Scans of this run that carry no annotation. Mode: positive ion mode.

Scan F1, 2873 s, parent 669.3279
strong (>30%): 652.2565 295.2482
medium (5-30%): 613.4592 339.9774 277.2454
weak (<5%): 650.8213 612.4249 611.5334 557.4817

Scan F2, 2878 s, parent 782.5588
strong (>30%): 723.5146 641.5775 627.5587 184.0049
medium (5-30%): 599.5239
weak (<5%): 722.6498

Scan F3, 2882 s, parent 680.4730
strong (>30%): 663.5261 662.6071 624.4352
medium (5-30%): 600.6516 557.6841 503.5500 495.5902 441.4083 326.7137 221.2151

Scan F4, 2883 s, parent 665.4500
strong (>30%): 553.3304 497.2679 496.2653
medium (5-30%): 609.3925 552.3272 495.2612 441.2058 440.2039
weak (<5%): 608.3868 439.2015

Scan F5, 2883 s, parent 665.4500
strong (>30%): 609.4188
medium (5-30%): 608.4641 553.3527 552.3514
weak (<5%): 610.3299

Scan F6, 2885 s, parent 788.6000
strong (>30%): 183.9998
medium (5-30%): 603.5413 184.9968
weak (<5%): 185.9853

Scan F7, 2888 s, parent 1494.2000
strong (>30%): 748.6527 747.6531 746.6369
medium (5-30%): 774.6610 773.7015 762.6906 761.6915 760.6448 721.6271 720.6323

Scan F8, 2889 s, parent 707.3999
strong (>30%): 690.3058 351.3210 184.0189
medium (5-30%): 333.3359 321.9985 185.0193
weak (<5%): 566.6274

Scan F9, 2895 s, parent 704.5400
strong (>30%): 340.2898 184.0717
medium (5-30%): 365.2612 364.2574 341.2925 339.2865 185.0752
weak (<5%): 366.2641 267.2850 266.2817

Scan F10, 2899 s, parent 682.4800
strong (>30%): 664.6927 584.5567 562.5358 520.5105 502.5376 264.2552
medium (5-30%): 665.5234 504.5810 442.2320 441.3917

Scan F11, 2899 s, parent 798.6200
strong (>30%): 184.0463
medium (5-30%): 755.5630 657.5668 185.0446
weak (<5%): 739.5719 675.6222 186.0325

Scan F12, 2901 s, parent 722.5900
strong (>30%): 184.0720
medium (5-30%): 186.0763 185.0756

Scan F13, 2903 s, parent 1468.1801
strong (>30%): 748.6548 747.6426 746.6448 722.6362 721.6227 720.6152
medium (5-30%): 1409.2379 761.7203 735.6969 734.6674

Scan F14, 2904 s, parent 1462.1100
strong (>30%): 746.7271 744.6143 718.5996
medium (5-30%): 1403.1265 927.6482 901.7692 758.6416 742.6813 720.7113 716.6649

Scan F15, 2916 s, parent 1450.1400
strong (>30%): 760.7385 747.6791 746.6757 744.5920 732.5837 718.6947 704.6949
medium (5-30%): 930.8376 706.6724 690.6340

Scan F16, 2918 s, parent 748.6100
strong (>30%): 184.0028
medium (5-30%): 364.2241 185.9957 184.9871
weak (<5%): 385.2395

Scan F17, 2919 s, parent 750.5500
strong (>30%): 732.5627 392.2860 390.2480 387.2792 364.2462 184.0113
medium (5-30%): 707.5089 609.5526 361.2561 359.2288

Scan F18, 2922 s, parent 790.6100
strong (>30%): 605.5926 184.0281
medium (5-30%): 649.5475 406.3177 185.0203
weak (<5%): 747.6281 635.5836 606.5376 186.0776

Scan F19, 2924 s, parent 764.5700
strong (>30%): 184.0719
medium (5-30%): 186.0761 185.0755 124.9988
weak (<5%): 187.0799

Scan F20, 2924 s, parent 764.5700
strong (>30%): 623.5397 406.3276 387.2989 378.2688 184.0220
medium (5-30%): 746.5780 579.6322 359.2674 186.0135 185.0216

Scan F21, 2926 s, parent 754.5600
strong (>30%): 736.5675 613.5919 394.2877 393.2883 392.2987
medium (5-30%): 363.2599 362.2590 361.2635
weak (<5%): 390.3027 365.2451

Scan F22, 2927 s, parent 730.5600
strong (>30%): 340.2899 184.0719
medium (5-30%): 391.2768 341.2926 339.2866
weak (<5%): 392.2795 390.2728 293.3007 292.2979 121.1002

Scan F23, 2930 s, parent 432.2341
strong (>30%): 415.2487 320.8914
medium (5-30%): 414.4317 413.7924 361.4048 344.0724 343.1304 322.9055 321.9475 319.0314

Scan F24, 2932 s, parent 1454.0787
strong (>30%): 748.7704 734.6390 720.6200
medium (5-30%): 917.6757 747.8275 735.5447 733.9376 732.6678 722.6654 721.6312

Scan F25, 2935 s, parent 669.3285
strong (>30%): 652.2411 613.4622 295.2486
medium (5-30%): 557.4060 339.9868 277.2595
weak (<5%): 650.4655

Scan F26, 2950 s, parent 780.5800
strong (>30%): 762.6242 639.6119 394.3086 393.3137 392.3210 388.3096
medium (5-30%): 419.3304 389.3174 387.3146 184.0422

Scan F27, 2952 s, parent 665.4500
strong (>30%): 609.4209
medium (5-30%): 608.4917 553.3667 552.3757
weak (<5%): 610.0905

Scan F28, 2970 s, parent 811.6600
strong (>30%): 752.5665 751.5593 184.0024
medium (5-30%): 793.6916 628.5811 627.5726
weak (<5%): 753.6092 184.9200

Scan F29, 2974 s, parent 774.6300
strong (>30%): 731.5317 184.0142
medium (5-30%): 633.5329 185.0082
weak (<5%): 651.5659 414.2587 390.2672 186.0045

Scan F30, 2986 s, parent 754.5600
strong (>30%): 613.5939 393.3171 392.3265
medium (5-30%): 736.6123 418.3268 394.3193 363.2803 362.2919 361.2819
weak (<5%): 390.2969

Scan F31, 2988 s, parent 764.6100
strong (>30%): 184.0013
medium (5-30%): 623.5353 378.2499 185.9956 184.9952
weak (<5%): 387.2803

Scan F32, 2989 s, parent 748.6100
strong (>30%): 184.0158
medium (5-30%): 730.5614 385.2655 364.2628 186.0118 184.9965
weak (<5%): 607.6009

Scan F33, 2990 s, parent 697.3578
strong (>30%): 680.2707 323.2826
medium (5-30%): 339.9701 305.2845
weak (<5%): 641.5149

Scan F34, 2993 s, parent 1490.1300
strong (>30%): 772.7583 746.5786 744.5902
medium (5-30%): 1431.2010 927.7626 760.6794 758.7058 732.6533 720.7027 718.6139

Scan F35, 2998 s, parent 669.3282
strong (>30%): 652.3571 651.6675 613.5660 339.8392 295.2631
medium (5-30%): 650.7833 612.5046 557.4335 387.2829 277.3030

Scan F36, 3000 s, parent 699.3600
strong (>30%): 682.2768 323.2870
medium (5-30%): 342.0177 339.9721 325.3357 324.2872 305.2716
weak (<5%): 680.3373 340.9896 306.3605

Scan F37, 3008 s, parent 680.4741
strong (>30%): 662.5599 624.4297 311.2905
medium (5-30%): 663.5514 623.4701 568.4031 539.6333 369.3633 323.3599 184.0495

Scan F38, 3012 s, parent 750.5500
strong (>30%): 732.5886 707.5280 392.2916 390.2713 387.2811 364.2416
medium (5-30%): 609.5494 361.2635 359.2405 184.0251

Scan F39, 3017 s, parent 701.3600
strong (>30%): 684.2162 325.3035 324.3007
medium (5-30%): 365.2292 364.2571 341.9884 326.2778 323.2957 307.2959 184.0231

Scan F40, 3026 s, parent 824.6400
strong (>30%): 184.0271
medium (5-30%): 824.6277 683.6358 185.0185
weak (<5%): 807.5380 806.7801 765.5591 639.5777 625.5914 186.0115

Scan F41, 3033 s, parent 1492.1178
strong (>30%): 760.6003 746.6812 732.6630
medium (5-30%): 1433.2146 788.7640 774.7169 772.7352 747.7011 720.7480 605.6892

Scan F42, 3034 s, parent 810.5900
strong (>30%): 751.5644 184.0248
medium (5-30%): 750.5125 655.6066 627.5787 625.5549
weak (<5%): 752.5748 669.5886 185.0211

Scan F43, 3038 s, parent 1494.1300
strong (>30%): 788.6860 762.6715 760.6453 748.6281 747.6691 734.6266 732.6738 706.5697
medium (5-30%): 761.6399 746.7392

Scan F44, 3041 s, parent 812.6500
strong (>30%): 627.5686 184.0181
medium (5-30%): 794.6710 753.5784 185.0584
weak (<5%): 752.5744 629.6077 628.4594 605.5791 207.9760

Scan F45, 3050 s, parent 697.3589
strong (>30%): 680.3554 323.2900
medium (5-30%): 679.6061 339.9779 305.2724

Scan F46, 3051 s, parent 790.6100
strong (>30%): 605.6226 184.0479
medium (5-30%): 790.6165 649.5866 406.3414 186.0601 185.0500
weak (<5%): 610.6325 385.3663

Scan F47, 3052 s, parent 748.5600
strong (>30%): 607.5856
medium (5-30%): 606.6323 605.6113 184.0156
weak (<5%): 608.3237 364.2742 185.0063

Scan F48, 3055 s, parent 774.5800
strong (>30%): 633.6299 184.0311
medium (5-30%): 731.6143 390.2655 185.0224
weak (<5%): 632.6415 631.6304 605.5937 385.3442 186.0838

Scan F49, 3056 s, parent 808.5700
strong (>30%): 749.5518 184.0113
medium (5-30%): 790.7319 667.6293 639.6829 628.6528 625.5579
weak (<5%): 748.5878 646.7268 184.9870

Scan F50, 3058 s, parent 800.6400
strong (>30%): 184.0245
medium (5-30%): 757.5302 659.6091 185.0172
weak (<5%): 782.7368 677.6506 186.0061

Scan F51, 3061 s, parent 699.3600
strong (>30%): 682.3795 325.3947 323.3098
medium (5-30%): 681.7671 342.0094 341.0209 340.0751 324.3152 307.2965
weak (<5%): 680.0858

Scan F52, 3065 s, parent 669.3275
strong (>30%): 652.3798 651.7337 613.4679 339.9679 295.2614
medium (5-30%): 650.6368 612.5989 595.4289 529.4536 277.2625

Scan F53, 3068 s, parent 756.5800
strong (>30%): 364.2893 184.0718
medium (5-30%): 394.2949 393.2924 392.2892 365.2925 363.2861 295.3160 146.9803 95.0849

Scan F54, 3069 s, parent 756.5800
strong (>30%): 738.6104 394.3016 393.2913 392.2991 364.2853
medium (5-30%): 697.5531 615.6129 365.2845 363.2986 184.0233

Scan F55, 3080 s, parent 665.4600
strong (>30%): 609.3975
medium (5-30%): 608.4541 553.3434 552.3574
weak (<5%): 610.0842

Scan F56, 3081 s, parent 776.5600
strong (>30%): 392.2826 385.2424
medium (5-30%): 758.5534 733.5339 635.5666 591.5596 390.2598 184.0053
weak (<5%): 387.2690 184.9825

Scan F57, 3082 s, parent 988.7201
strong (>30%): 970.7026 603.6465
medium (5-30%): 971.7321 953.5551 749.6039 707.6514 664.6434 646.7832 628.5472 627.6066

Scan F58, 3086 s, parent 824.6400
strong (>30%): 184.0040
medium (5-30%): 683.6373 184.9767
weak (<5%): 807.4773 765.5878 682.6240 555.3737 185.9900

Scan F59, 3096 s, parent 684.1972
strong (>30%): 359.0253 341.0148 285.0073 225.0410 221.0824 149.0435
medium (5-30%): 355.0664 299.0590 239.0927 167.0541

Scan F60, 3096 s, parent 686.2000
strong (>30%): 361.0231 360.0263 359.0255 357.0649 355.0667 343.0132 341.0148 225.0412 221.0826 149.0434

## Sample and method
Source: Homo sapiens
Acquired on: LTQ Orbitrap Velos
Preparation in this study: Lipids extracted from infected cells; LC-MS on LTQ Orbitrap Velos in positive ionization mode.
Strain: 2B4
Material: cells
Time: 48 h post-infection
Treatment: icSARS-CoV delta ORF6 mutant infection
Method: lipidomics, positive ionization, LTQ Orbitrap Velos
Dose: MOI 5
Title: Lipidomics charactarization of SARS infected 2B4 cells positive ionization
